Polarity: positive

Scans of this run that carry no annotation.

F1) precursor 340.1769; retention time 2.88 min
123.0440: 81 | 133.0855: 78 | 134.0741: 51 | 142.0212: 69 | 180.9739: 57 | 192.0736: 54 | 203.1304: 87 | 205.1579: 60 | 215.0184: 69 | 225.0599: 84 | 241.0964: 72 | 247.1669: 72 | 259.0257: 60 | 266.1534: 96 | 275.0847: 81 | 282.1431: 63 | 287.1651: 72 | 290.0173: 69 | 300.0430: 63 | 321.1876: 54 | 329.0128: 84 | 340.1783: 999

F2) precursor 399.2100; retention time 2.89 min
122.0303: 92 | 167.0376: 53 | 173.0780: 70 | 201.0554: 77 | 209.0468: 121 | 211.0895: 64 | 215.0333: 57 | 227.0367: 57 | 235.1238: 53 | 248.0947: 66 | 249.0918: 53 | 263.0813: 97 | 304.1262: 64 | 319.1211: 66 | 337.1289: 53 | 340.2078: 81 | 360.9433: 97 | 381.0654: 57 | 388.2260: 75 | 396.7030: 53 | 397.2295: 72 | 399.2102: 999

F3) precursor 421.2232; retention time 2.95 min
133.0891: 91 | 146.0249: 56 | 156.0482: 72 | 167.0673: 194 | 173.0618: 187 | 174.0629: 111 | 190.0630: 210 | 203.1084: 65 | 205.0820: 300 | 209.0773: 68 | 216.8696: 56 | 217.0867: 323 | 233.0672: 59 | 247.0929: 158 | 261.0394: 66 | 299.0973: 74 | 305.8015: 59 | 383.1722: 79 | 401.1607: 75 | 410.0692: 70 | 418.7132: 147 | 421.2218: 999

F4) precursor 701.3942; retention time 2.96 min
165.0824: 47 | 248.0864: 49 | 258.0742: 70 | 272.0923: 64 | 283.0998: 60 | 321.0705: 53 | 326.0326: 47 | 382.0643: 49 | 390.9819: 51 | 404.9859: 62 | 407.0374: 78 | 421.1640: 53 | 454.0920: 49 | 518.0381: 53 | 518.2606: 56 | 549.2659: 53 | 561.0995: 58 | 617.0152: 60 | 644.0080: 329 | 651.7767: 58 | 683.2277: 51 | 701.3983: 999

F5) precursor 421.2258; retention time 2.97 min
144.0563: 55 | 151.0388: 114 | 173.0557: 119 | 203.1074: 59 | 206.0894: 68 | 209.0759: 59 | 218.0837: 79 | 221.0269: 55 | 235.0865: 61 | 237.1062: 70 | 241.0029: 72 | 242.9336: 55 | 269.0733: 64 | 300.0306: 57 | 312.8961: 57 | 337.0850: 108 | 348.0640: 55 | 355.9527: 61 | 384.1574: 68 | 391.0167: 64 | 397.1650: 57 | 421.2220: 999

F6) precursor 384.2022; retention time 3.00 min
135.0854: 58 | 144.0750: 38 | 163.0277: 48 | 181.0492: 37 | 189.0460: 42 | 205.1319: 99 | 230.0537: 40 | 232.1361: 62 | 240.0760: 38 | 252.0904: 46 | 253.0819: 83 | 259.1322: 42 | 263.0902: 38 | 265.1420: 42 | 295.0554: 37 | 314.2144: 45 | 330.9161: 51 | 332.2175: 43 | 340.0954: 40 | 381.6891: 45 | 382.2023: 59 | 384.2039: 999

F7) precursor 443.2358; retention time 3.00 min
107.0640: 41 | 129.0530: 35 | 172.0898: 72 | 179.0721: 32 | 204.1260: 50 | 212.8898: 32 | 244.9568: 32 | 253.0179: 35 | 261.0435: 41 | 289.0963: 32 | 310.0224: 46 | 333.2020: 46 | 362.1343: 34 | 369.0497: 46 | 393.1368: 35 | 396.2014: 43 | 418.9398: 34 | 440.2296: 181 | 440.7309: 216 | 441.2268: 78 | 441.7345: 34 | 443.2373: 999

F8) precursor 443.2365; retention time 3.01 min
89.0549: 52 | 133.0995: 33 | 142.9854: 36 | 177.0629: 31 | 185.0746: 33 | 189.0542: 34 | 211.0361: 28 | 217.1198: 41 | 221.0387: 34 | 268.9494: 30 | 275.0214: 36 | 336.9389: 30 | 343.1635: 38 | 359.2513: 33 | 365.6726: 35 | 415.0381: 41 | 436.3711: 39 | 440.2219: 102 | 440.7347: 115 | 441.2275: 66 | 441.7281: 29 | 443.2375: 999

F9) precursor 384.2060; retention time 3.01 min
87.0481: 49 | 93.0321: 43 | 144.0782: 56 | 158.0056: 51 | 166.0876: 68 | 166.1227: 41 | 179.0997: 45 | 183.0652: 54 | 205.1327: 111 | 221.1029: 78 | 225.0573: 78 | 250.1434: 64 | 301.0219: 45 | 303.0386: 45 | 307.0067: 56 | 328.0947: 64 | 357.0147: 64 | 363.7746: 47 | 373.2181: 49 | 378.9575: 43 | 382.1914: 54 | 384.2043: 999

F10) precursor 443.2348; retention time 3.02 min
89.0609: 71 | 133.0876: 34 | 135.0803: 52 | 144.0737: 34 | 145.0638: 40 | 177.0696: 36 | 187.0881: 38 | 191.0573: 36 | 200.0714: 36 | 267.1085: 40 | 303.8464: 34 | 308.0099: 31 | 325.1698: 37 | 334.1126: 38 | 381.1617: 66 | 395.7292: 38 | 429.6581: 36 | 432.2339: 87 | 434.9018: 33 | 440.7293: 34 | 441.2350: 97 | 443.2383: 999

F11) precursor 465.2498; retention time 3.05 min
89.0589: 60 | 133.0844: 33 | 232.9671: 28 | 233.0695: 23 | 247.1275: 25 | 259.0263: 23 | 283.1157: 27 | 289.1175: 24 | 293.0724: 22 | 306.1098: 24 | 341.1581: 27 | 361.8680: 23 | 432.3826: 36 | 440.2073: 29 | 440.7268: 23 | 451.5177: 24 | 456.1968: 23 | 462.2396: 78 | 462.7441: 70 | 463.1977: 25 | 463.2292: 36 | 465.2487: 999

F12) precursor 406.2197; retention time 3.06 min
95.0520: 45 | 133.0896: 75 | 144.0750: 59 | 158.0004: 45 | 158.9889: 55 | 166.0970: 45 | 179.0705: 43 | 208.1081: 45 | 219.1132: 47 | 221.1129: 73 | 230.9837: 63 | 263.0440: 61 | 282.8930: 59 | 293.1078: 47 | 299.9999: 43 | 335.0329: 59 | 387.0953: 51 | 387.1846: 45 | 395.2218: 73 | 399.2013: 55 | 403.2264: 55 | 406.2153: 999

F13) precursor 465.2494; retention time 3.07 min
89.0594: 65 | 133.0528: 67 | 243.0188: 43 | 248.9532: 45 | 259.1319: 59 | 277.0365: 53 | 279.0748: 53 | 289.0742: 49 | 295.0420: 59 | 307.1511: 45 | 309.0571: 45 | 344.2202: 49 | 359.8113: 45 | 370.9163: 49 | 386.1943: 59 | 420.1004: 45 | 432.2513: 51 | 445.1474: 61 | 454.2592: 120 | 462.2404: 242 | 462.7412: 136 | 465.2520: 999

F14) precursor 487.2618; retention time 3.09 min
89.0548: 40 | 155.0000: 33 | 191.0316: 37 | 207.1280: 37 | 217.1040: 32 | 221.1339: 31 | 248.9935: 33 | 267.0643: 45 | 276.1555: 33 | 298.3707: 32 | 319.0625: 38 | 342.0836: 42 | 343.1098: 31 | 397.1264: 35 | 420.2536: 34 | 442.6839: 34 | 448.9626: 31 | 476.2774: 34 | 477.7782: 34 | 484.2560: 135 | 484.7626: 235 | 487.2621: 999

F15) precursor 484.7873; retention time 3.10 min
89.0583: 536 | 133.0980: 779 | 198.0160: 536 | 209.0879: 585 | 209.1159: 682 | 246.0732: 755 | 265.0818: 609 | 289.0378: 536 | 293.0720: 585 | 298.9887: 731 | 304.9853: 560 | 385.0030: 755 | 405.2038: 536 | 425.0941: 536 | 427.1412: 585 | 437.2541: 536 | 438.2190: 901 | 462.2351: 804 | 475.7216: 755 | 476.2746: 755 | 482.2582: 999 | 483.2589: 682

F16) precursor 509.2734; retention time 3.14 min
89.0584: 53 | 177.0496: 51 | 223.0331: 40 | 263.9755: 39 | 280.9990: 39 | 303.1054: 36 | 313.1765: 44 | 341.1379: 36 | 378.2159: 47 | 412.0543: 43 | 434.4288: 40 | 461.2306: 37 | 465.1124: 41 | 466.1090: 50 | 481.4702: 40 | 489.2492: 70 | 490.9652: 61 | 499.2997: 128 | 506.2618: 141 | 506.7646: 136 | 507.2691: 71 | 509.2766: 999

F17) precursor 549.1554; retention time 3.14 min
99.9886: 80 | 147.0470: 69 | 148.9947: 78 | 217.1218: 64 | 229.0399: 69 | 247.0670: 89 | 265.8885: 103 | 329.9581: 67 | 336.8689: 67 | 350.0685: 78 | 357.1069: 80 | 371.0280: 136 | 377.0219: 97 | 379.0367: 69 | 383.0114: 92 | 432.2479: 86 | 457.0724: 108 | 494.0091: 75 | 500.1641: 122 | 514.1950: 78 | 537.7492: 67 | 549.1605: 999

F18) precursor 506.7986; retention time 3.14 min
89.0591: 999 | 133.0827: 375 | 163.0370: 375 | 177.1118: 428 | 181.0466: 553 | 201.0500: 589 | 205.0774: 428 | 233.0656: 446 | 246.1235: 410 | 247.0635: 410 | 272.0161: 446 | 284.0068: 482 | 299.9075: 660 | 313.0098: 375 | 327.1093: 482 | 337.0079: 410 | 346.1516: 464 | 357.7209: 410 | 391.7813: 464 | 401.0491: 464 | 449.2417: 446 | 506.7989: 678

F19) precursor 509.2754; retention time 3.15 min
87.0581: 45 | 89.0613: 56 | 118.0839: 34 | 133.0871: 41 | 169.0844: 43 | 186.0451: 56 | 224.9366: 36 | 248.9999: 49 | 249.0636: 48 | 273.9996: 42 | 431.9027: 45 | 447.0748: 42 | 458.0244: 39 | 467.5630: 36 | 476.2641: 46 | 477.1420: 35 | 481.9515: 45 | 488.5762: 52 | 506.2657: 263 | 506.7753: 43 | 507.2642: 101 | 509.2762: 999

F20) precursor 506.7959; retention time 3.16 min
89.0598: 365 | 151.0753: 333 | 177.1145: 412 | 181.0438: 809 | 191.0995: 460 | 193.9935: 476 | 243.1062: 444 | 259.0655: 333 | 325.2100: 349 | 335.1497: 571 | 350.1661: 396 | 373.2086: 412 | 377.4073: 999 | 381.0962: 444 | 383.0775: 365 | 384.4375: 381 | 395.0424: 349 | 409.0583: 523 | 432.0629: 349 | 476.2607: 587 | 498.2887: 381 | 504.2463: 492

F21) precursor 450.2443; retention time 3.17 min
164.9849: 82 | 188.1119: 63 | 197.0503: 63 | 197.1886: 79 | 219.0147: 71 | 221.1624: 57 | 239.0823: 60 | 245.0697: 57 | 249.1730: 71 | 259.0994: 74 | 279.1025: 60 | 285.0752: 71 | 330.0998: 68 | 340.1032: 93 | 369.0786: 60 | 388.1729: 57 | 403.0150: 66 | 429.1532: 77 | 439.2452: 96 | 447.2536: 96 | 447.7435: 66 | 450.2411: 999

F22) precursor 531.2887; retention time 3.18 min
142.9356: 37 | 159.0932: 44 | 185.0410: 39 | 237.0628: 37 | 266.7867: 55 | 275.1437: 50 | 309.8768: 44 | 317.8791: 39 | 326.8652: 40 | 343.1682: 42 | 345.9902: 39 | 373.2463: 40 | 379.9480: 49 | 406.4281: 68 | 443.9973: 40 | 470.9416: 39 | 484.9846: 44 | 520.8004: 60 | 528.2849: 118 | 528.7836: 101 | 529.7797: 50 | 531.2851: 999

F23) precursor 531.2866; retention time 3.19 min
205.1030: 61 | 255.0587: 61 | 294.1765: 91 | 302.1112: 71 | 305.6727: 68 | 334.9520: 108 | 358.2116: 68 | 369.1782: 66 | 417.0423: 61 | 418.2983: 83 | 426.1715: 81 | 428.0099: 86 | 437.0554: 61 | 464.0305: 86 | 493.2646: 63 | 499.6718: 114 | 502.9489: 61 | 520.2939: 169 | 528.2812: 164 | 528.7791: 187 | 529.2877: 119 | 531.2846: 999

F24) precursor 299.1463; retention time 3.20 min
101.0610: 60 | 114.0973: 93 | 123.0457: 87 | 126.9738: 67 | 135.9055: 67 | 144.0633: 100 | 147.9809: 90 | 159.0739: 77 | 166.9691: 77 | 168.9827: 103 | 175.0120: 70 | 187.0548: 70 | 204.1337: 130 | 218.0038: 67 | 243.1931: 63 | 254.0922: 90 | 262.0468: 90 | 267.1815: 93 | 279.0408: 67 | 287.0613: 117 | 296.0811: 67 | 299.1448: 999

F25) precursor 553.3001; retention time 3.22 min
133.0903: 50 | 194.9635: 40 | 308.1245: 41 | 335.1883: 46 | 336.9502: 50 | 349.1808: 51 | 364.9978: 41 | 374.1308: 49 | 433.1676: 51 | 453.0779: 43 | 455.1021: 56 | 465.4770: 66 | 496.0099: 41 | 533.2347: 43 | 537.2988: 41 | 542.8283: 64 | 550.2921: 224 | 550.8032: 104 | 551.2035: 73 | 551.2836: 83 | 551.3146: 66 | 553.3054: 999

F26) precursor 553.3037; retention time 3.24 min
177.0084: 51 | 275.0866: 53 | 275.9339: 49 | 282.0622: 67 | 290.1021: 63 | 327.1183: 51 | 327.1446: 57 | 364.0003: 57 | 385.0647: 59 | 396.9437: 47 | 412.0402: 57 | 453.0105: 55 | 477.2460: 67 | 492.0682: 51 | 498.1313: 51 | 528.3277: 65 | 542.3395: 79 | 549.3064: 47 | 550.7888: 186 | 551.3004: 146 | 551.7947: 57 | 553.3012: 999

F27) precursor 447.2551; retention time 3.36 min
99.9830: 527 | 123.0849: 363 | 156.9153: 363 | 189.9854: 472 | 193.1182: 382 | 196.9444: 382 | 208.1424: 436 | 233.0746: 454 | 267.0320: 617 | 281.1076: 454 | 333.0987: 382 | 339.0934: 509 | 342.0667: 382 | 359.2046: 382 | 390.0630: 527 | 409.0272: 418 | 410.1190: 400 | 415.0737: 382 | 427.1216: 600 | 429.2097: 999 | 445.1978: 382 | 445.2468: 818

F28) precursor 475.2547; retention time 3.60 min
107.0470: 55 | 123.0839: 51 | 125.0994: 87 | 133.0821: 79 | 166.0882: 60 | 197.0513: 53 | 221.1361: 66 | 249.1053: 49 | 311.0351: 47 | 311.9524: 60 | 331.1722: 55 | 349.1017: 47 | 363.0980: 47 | 366.0500: 72 | 372.1943: 51 | 417.1906: 62 | 421.1971: 49 | 449.7393: 49 | 455.1078: 55 | 458.2189: 55 | 473.2634: 98 | 475.2499: 999

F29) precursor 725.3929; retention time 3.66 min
137.0658: 106 | 185.1050: 87 | 265.1447: 80 | 285.0772: 103 | 340.8769: 112 | 388.9774: 74 | 430.9780: 77 | 431.6908: 74 | 453.1280: 74 | 481.1162: 84 | 483.0453: 77 | 494.0309: 80 | 498.0421: 84 | 506.5649: 93 | 530.9133: 106 | 565.2653: 80 | 610.5800: 80 | 619.8536: 74 | 622.0392: 100 | 623.0335: 129 | 636.7109: 80 | 725.3948: 999

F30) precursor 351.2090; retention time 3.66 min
82.0262: 61 | 131.0026: 91 | 163.0643: 53 | 166.0903: 77 | 191.0586: 83 | 207.0893: 80 | 208.9427: 67 | 212.9205: 75 | 245.9399: 61 | 259.0304: 59 | 291.1637: 64 | 300.1229: 64 | 313.9356: 53 | 321.0219: 67 | 325.1226: 93 | 327.1333: 64 | 335.2434: 75 | 349.1295: 83 | 349.1696: 80 | 349.1997: 93 | 349.6737: 72 | 351.2126: 999

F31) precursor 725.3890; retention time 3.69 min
193.9871: 63 | 215.1252: 55 | 297.0993: 75 | 311.1630: 73 | 326.9825: 58 | 394.0557: 81 | 414.9908: 70 | 436.0179: 65 | 437.0766: 63 | 449.5401: 65 | 464.2060: 86 | 475.0090: 63 | 503.0626: 75 | 504.5107: 88 | 517.5574: 86 | 542.0101: 65 | 558.4200: 78 | 583.0134: 73 | 609.8563: 58 | 625.5781: 101 | 636.1476: 58 | 725.3931: 999

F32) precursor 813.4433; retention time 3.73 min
135.0015: 73 | 177.1306: 64 | 188.0977: 120 | 295.0750: 78 | 337.9062: 90 | 359.1384: 115 | 393.2245: 78 | 398.3303: 76 | 410.2265: 98 | 414.2303: 98 | 428.2543: 70 | 457.1095: 120 | 493.1234: 76 | 494.3854: 70 | 498.7840: 78 | 561.0274: 70 | 562.9744: 78 | 676.9995: 70 | 693.9263: 73 | 727.8847: 76 | 738.2990: 73 | 813.4395: 999

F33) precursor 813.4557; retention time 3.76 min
129.1019: 60 | 177.1124: 60 | 314.8608: 54 | 369.0985: 49 | 400.9781: 60 | 413.3668: 69 | 457.2370: 56 | 504.0897: 80 | 557.2281: 65 | 582.6100: 60 | 625.3369: 89 | 630.4429: 60 | 630.5099: 56 | 646.9014: 51 | 663.9717: 51 | 687.3635: 76 | 732.5808: 69 | 735.0074: 54 | 738.9374: 54 | 779.2474: 72 | 795.4915: 60 | 813.4514: 999

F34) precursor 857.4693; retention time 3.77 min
196.9588: 48 | 245.0679: 50 | 298.1339: 69 | 382.2147: 55 | 405.9718: 78 | 506.0905: 76 | 506.4100: 55 | 516.1807: 62 | 525.1025: 50 | 563.5338: 66 | 568.0427: 53 | 601.3801: 50 | 607.8910: 69 | 623.8857: 60 | 637.2944: 66 | 728.0557: 57 | 744.2266: 76 | 790.0690: 62 | 790.3761: 50 | 835.3959: 53 | 855.3693: 76 | 857.4686: 999

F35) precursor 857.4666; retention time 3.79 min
135.0048: 76 | 226.9953: 66 | 240.0883: 54 | 280.0652: 57 | 285.0551: 57 | 369.1758: 68 | 463.9368: 83 | 474.3456: 109 | 494.0865: 57 | 537.1860: 59 | 549.1786: 66 | 551.3002: 59 | 554.8503: 54 | 585.4598: 68 | 639.0684: 54 | 643.9873: 57 | 644.9995: 85 | 685.1703: 57 | 710.2059: 71 | 714.1124: 99 | 778.6956: 64 | 857.4761: 999

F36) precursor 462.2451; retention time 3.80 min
87.0419: 61 | 103.0413: 56 | 128.0837: 82 | 149.1310: 54 | 177.1117: 61 | 188.0641: 87 | 202.1221: 61 | 269.1445: 63 | 287.9914: 82 | 311.0516: 68 | 327.1006: 70 | 359.1454: 59 | 376.7037: 56 | 391.1506: 56 | 398.1913: 56 | 420.7188: 54 | 442.7521: 180 | 453.2620: 68 | 459.2459: 211 | 459.7197: 70 | 460.2500: 208 | 462.2436: 999

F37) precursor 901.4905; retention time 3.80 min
194.9824: 71 | 259.0865: 63 | 376.9179: 89 | 382.0713: 81 | 402.0957: 63 | 403.1439: 68 | 413.2305: 94 | 436.0954: 58 | 469.0969: 58 | 534.4969: 56 | 555.1545: 79 | 566.0870: 56 | 577.0232: 56 | 605.0440: 66 | 606.9130: 68 | 616.5052: 74 | 681.0618: 58 | 710.6722: 76 | 736.9396: 61 | 813.1467: 94 | 814.0510: 58 | 901.4930: 999

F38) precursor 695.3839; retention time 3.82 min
150.1012: 97 | 254.8212: 73 | 315.0742: 70 | 323.0467: 112 | 327.3249: 73 | 337.0809: 91 | 345.0170: 73 | 351.0403: 79 | 377.0020: 88 | 379.9926: 70 | 422.1573: 76 | 445.9169: 125 | 452.0302: 82 | 465.0280: 73 | 474.0530: 85 | 477.2067: 85 | 521.0062: 100 | 550.9885: 91 | 601.7314: 97 | 622.0198: 100 | 676.2698: 82 | 695.3868: 999

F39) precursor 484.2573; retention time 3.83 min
140.0823: 65 | 163.1123: 83 | 177.1153: 77 | 197.9823: 63 | 199.1470: 81 | 228.9724: 65 | 250.9793: 79 | 282.9327: 63 | 303.1851: 63 | 317.1235: 72 | 321.1442: 68 | 323.2154: 77 | 327.9797: 65 | 357.1806: 72 | 374.1116: 77 | 441.2061: 72 | 454.2115: 74 | 475.7566: 79 | 481.2448: 210 | 481.7437: 203 | 482.2739: 74 | 484.2564: 999

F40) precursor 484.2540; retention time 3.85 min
89.0589: 56 | 133.0885: 72 | 173.0098: 49 | 215.1295: 87 | 239.0976: 58 | 239.1494: 69 | 243.1431: 49 | 296.1294: 53 | 303.1781: 51 | 328.1487: 49 | 370.0836: 51 | 374.1905: 56 | 388.2119: 53 | 392.1121: 69 | 436.0721: 49 | 464.2535: 250 | 464.7592: 59 | 481.2071: 72 | 481.2411: 198 | 481.7512: 81 | 482.2618: 66 | 484.2572: 999

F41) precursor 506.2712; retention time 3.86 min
86.0952: 75 | 109.0618: 91 | 157.0137: 94 | 165.0908: 78 | 178.0851: 91 | 199.1362: 75 | 207.1081: 78 | 215.1293: 163 | 235.1092: 75 | 237.0115: 81 | 299.8245: 116 | 333.1635: 81 | 385.2539: 100 | 410.2323: 91 | 463.0707: 94 | 467.5387: 100 | 473.7342: 119 | 487.3523: 88 | 503.2692: 144 | 503.7529: 191 | 504.2755: 194 | 506.2682: 999

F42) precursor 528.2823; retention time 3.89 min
89.0602: 105 | 148.1120: 58 | 151.0766: 43 | 172.0860: 40 | 192.9574: 61 | 249.1338: 41 | 255.1175: 43 | 285.0931: 49 | 301.8143: 41 | 425.0385: 41 | 439.9758: 54 | 495.2549: 41 | 508.3359: 55 | 509.2951: 41 | 522.0015: 48 | 525.2978: 117 | 525.7689: 103 | 526.1852: 41 | 526.2825: 68 | 526.4048: 41 | 526.7822: 43 | 528.2813: 999

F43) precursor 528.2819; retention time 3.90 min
99.9888: 75 | 129.0761: 88 | 177.1100: 91 | 181.0420: 73 | 215.1256: 141 | 216.1282: 108 | 259.1644: 93 | 277.1061: 91 | 319.1754: 64 | 327.1856: 75 | 334.6913: 77 | 391.3972: 64 | 429.2184: 69 | 442.2442: 86 | 458.6915: 69 | 485.7534: 66 | 508.2772: 206 | 510.1673: 71 | 525.2841: 168 | 525.7653: 117 | 526.2383: 82 | 528.2819: 999

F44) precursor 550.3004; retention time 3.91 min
112.9972: 89 | 188.1043: 92 | 189.0139: 78 | 195.1539: 87 | 202.0413: 120 | 203.1296: 73 | 204.9873: 81 | 208.0727: 81 | 261.1460: 78 | 277.0107: 92 | 305.1597: 81 | 308.9216: 89 | 371.9642: 87 | 407.0431: 78 | 478.5657: 84 | 480.9601: 87 | 487.1541: 78 | 535.3420: 109 | 547.2878: 117 | 547.3447: 78 | 548.2917: 123 | 550.2950: 999

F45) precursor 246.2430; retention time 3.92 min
122.0009: 46 | 134.9811: 42 | 140.0404: 48 | 151.9995: 73 | 161.0990: 37 | 164.1479: 44 | 176.1426: 104 | 186.9270: 33 | 192.0166: 41 | 192.0512: 42 | 202.2151: 68 | 206.0345: 75 | 235.0065: 41 | 246.2408: 999

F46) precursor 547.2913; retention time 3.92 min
113.0545: 374 | 125.0923: 421 | 156.9727: 453 | 215.1212: 999 | 252.9318: 437 | 259.0038: 374 | 299.1475: 453 | 334.9111: 390 | 352.1372: 390 | 367.9029: 796 | 390.4824: 406 | 455.2545: 468 | 486.0304: 640 | 491.2093: 562 | 516.2995: 484 | 525.7279: 578 | 530.3106: 718 | 535.1498: 406 | 540.2943: 437 | 544.8008: 390 | 545.0792: 734 | 545.2800: 421

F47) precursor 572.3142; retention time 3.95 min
89.0549: 726 | 97.1015: 772 | 133.0848: 794 | 145.0289: 681 | 177.1103: 999 | 215.1292: 635 | 216.1314: 613 | 219.0980: 567 | 294.0177: 681 | 306.9392: 545 | 347.2062: 772 | 349.9753: 567 | 380.7883: 590 | 403.1851: 635 | 433.2074: 613 | 504.0375: 567 | 507.0428: 522 | 535.0709: 635 | 556.2262: 590 | 561.3315: 590 | 569.2994: 976 | 569.3492: 726

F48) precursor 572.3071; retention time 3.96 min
89.0608: 141 | 130.0488: 97 | 135.0804: 88 | 177.1097: 189 | 189.1131: 88 | 215.1271: 198 | 229.1496: 110 | 242.9675: 94 | 265.0402: 91 | 457.1802: 110 | 458.5569: 91 | 466.1152: 91 | 531.2462: 91 | 537.1764: 91 | 539.8060: 104 | 553.2792: 104 | 561.3217: 160 | 566.0472: 94 | 569.2973: 210 | 569.8096: 107 | 570.3356: 107 | 572.3064: 999

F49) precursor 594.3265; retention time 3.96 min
89.0617: 66 | 134.0178: 77 | 177.1193: 55 | 181.0909: 64 | 199.1344: 74 | 219.0219: 55 | 235.0964: 66 | 237.0709: 74 | 267.9484: 53 | 401.4041: 55 | 405.0560: 64 | 407.2168: 55 | 415.1749: 60 | 455.0134: 64 | 506.3015: 62 | 518.0798: 72 | 522.0776: 57 | 535.2422: 87 | 551.9836: 57 | 591.3122: 170 | 591.8188: 77 | 594.3199: 999

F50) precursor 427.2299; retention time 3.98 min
111.9809: 94 | 125.0869: 106 | 182.9939: 76 | 188.9774: 115 | 214.0026: 91 | 217.1510: 115 | 238.0812: 85 | 251.0758: 76 | 267.1204: 79 | 273.0218: 97 | 297.6916: 103 | 298.1030: 82 | 322.9540: 85 | 336.9244: 76 | 351.0291: 76 | 360.7325: 76 | 361.0403: 88 | 384.1801: 85 | 396.1906: 115 | 403.0444: 76 | 408.7151: 97 | 427.2265: 999

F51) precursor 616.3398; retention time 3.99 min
205.9737: 169 | 243.9418: 215 | 245.9351: 115 | 246.9226: 289 | 247.9288: 352 | 285.9557: 137 | 287.9420: 132 | 289.9383: 129 | 331.9498: 209 | 393.9629: 163 | 413.9688: 117 | 413.9989: 129 | 415.9740: 137 | 427.2381: 123 | 457.9766: 175 | 475.9992: 200 | 534.1936: 129 | 539.9996: 172 | 553.2744: 120 | 605.3249: 160 | 614.3563: 149 | 616.3342: 999

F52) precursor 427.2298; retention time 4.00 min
163.0683: 96 | 210.1159: 114 | 214.1160: 108 | 222.9631: 93 | 231.1050: 114 | 237.1019: 96 | 243.9386: 74 | 245.1357: 71 | 246.9241: 84 | 261.0145: 108 | 283.0954: 93 | 295.1159: 114 | 297.1317: 102 | 328.2260: 93 | 333.1999: 124 | 337.1529: 105 | 349.0890: 90 | 357.9612: 84 | 363.1787: 80 | 417.8974: 121 | 425.2156: 152 | 427.2332: 999

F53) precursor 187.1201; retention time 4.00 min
85.0621: 96 | 99.0470: 72 | 128.9523: 81 | 145.1025: 63 | 146.0606: 87 | 146.9940: 54 | 151.1536: 54 | 156.0356: 78 | 159.0043: 51 | 163.1061: 63 | 169.0830: 60 | 171.9843: 84 | 176.9781: 81 | 181.9507: 60 | 183.0197: 135 | 187.1190: 999

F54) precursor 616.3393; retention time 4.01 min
179.0662: 241 | 212.9176: 241 | 227.9211: 256 | 228.9139: 282 | 241.9473: 261 | 243.9412: 523 | 245.9343: 366 | 247.9292: 654 | 265.9406: 261 | 267.9407: 371 | 274.9275: 235 | 287.9456: 356 | 289.9447: 528 | 290.9274: 303 | 309.9497: 366 | 351.9444: 251 | 393.9790: 272 | 415.9805: 256 | 476.0011: 241 | 477.9947: 424 | 531.3227: 246 | 616.3342: 999

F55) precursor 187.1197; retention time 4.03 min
125.0748: 41 | 141.9538: 46 | 143.9995: 70 | 147.9698: 44 | 152.0194: 95 | 154.0148: 44 | 158.0474: 49 | 163.1153: 152 | 169.0070: 62 | 171.0435: 46 | 177.0761: 62 | 187.1218: 999

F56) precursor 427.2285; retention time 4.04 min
143.1102: 66 | 149.0792: 85 | 180.1372: 58 | 193.0060: 80 | 223.9791: 82 | 233.1745: 77 | 235.1135: 58 | 241.1102: 74 | 243.9888: 66 | 245.0653: 60 | 261.1243: 60 | 283.0934: 77 | 285.1814: 88 | 322.0948: 74 | 352.6730: 60 | 368.0975: 71 | 387.0220: 69 | 411.2370: 60 | 413.2294: 69 | 421.2413: 102 | 425.2540: 58 | 427.2331: 999

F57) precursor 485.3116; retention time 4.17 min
93.0711: 73 | 127.1126: 73 | 161.0618: 55 | 171.0995: 68 | 185.0125: 58 | 244.1273: 58 | 249.0619: 60 | 260.8966: 63 | 333.1762: 55 | 369.0508: 73 | 370.9936: 55 | 373.0598: 68 | 386.9789: 55 | 414.6601: 55 | 436.1194: 68 | 447.7370: 68 | 469.1277: 55 | 471.1943: 55 | 482.2690: 80 | 483.1372: 53 | 483.2770: 143 | 485.3109: 999

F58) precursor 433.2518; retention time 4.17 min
107.0872: 63 | 123.0794: 61 | 125.0962: 160 | 136.0816: 56 | 137.0577: 89 | 158.9984: 63 | 189.1140: 106 | 190.1207: 59 | 197.1220: 54 | 227.1283: 999 | 228.9718: 54 | 245.1379: 731 | 256.1566: 68 | 349.0164: 63 | 356.1306: 85 | 366.9365: 68 | 389.1920: 66 | 394.8466: 56 | 397.2184: 270 | 415.2330: 578 | 416.2364: 136 | 431.2370: 87

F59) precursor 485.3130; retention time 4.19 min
113.0790: 81 | 163.0671: 69 | 211.1292: 69 | 220.9281: 88 | 235.1633: 69 | 239.1067: 88 | 241.0642: 81 | 247.0876: 72 | 261.0210: 75 | 261.0647: 103 | 274.9690: 66 | 279.0613: 125 | 279.9523: 94 | 293.1144: 97 | 297.8846: 85 | 317.0581: 85 | 355.1048: 81 | 356.6662: 85 | 388.8100: 78 | 440.9960: 69 | 483.1741: 88 | 485.3085: 999

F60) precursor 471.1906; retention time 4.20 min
127.0370: 82 | 136.0089: 92 | 153.0239: 65 | 190.0456: 72 | 209.0525: 77 | 227.0577: 202 | 241.9928: 67 | 244.9963: 75 | 245.0696: 300 | 263.0844: 300 | 275.1967: 77 | 301.0998: 202 | 302.1171: 100 | 310.9754: 92 | 319.1126: 257 | 367.1771: 75 | 406.0160: 82 | 412.4694: 110 | 422.9954: 85 | 427.8345: 82 | 438.0245: 65 | 471.1894: 999
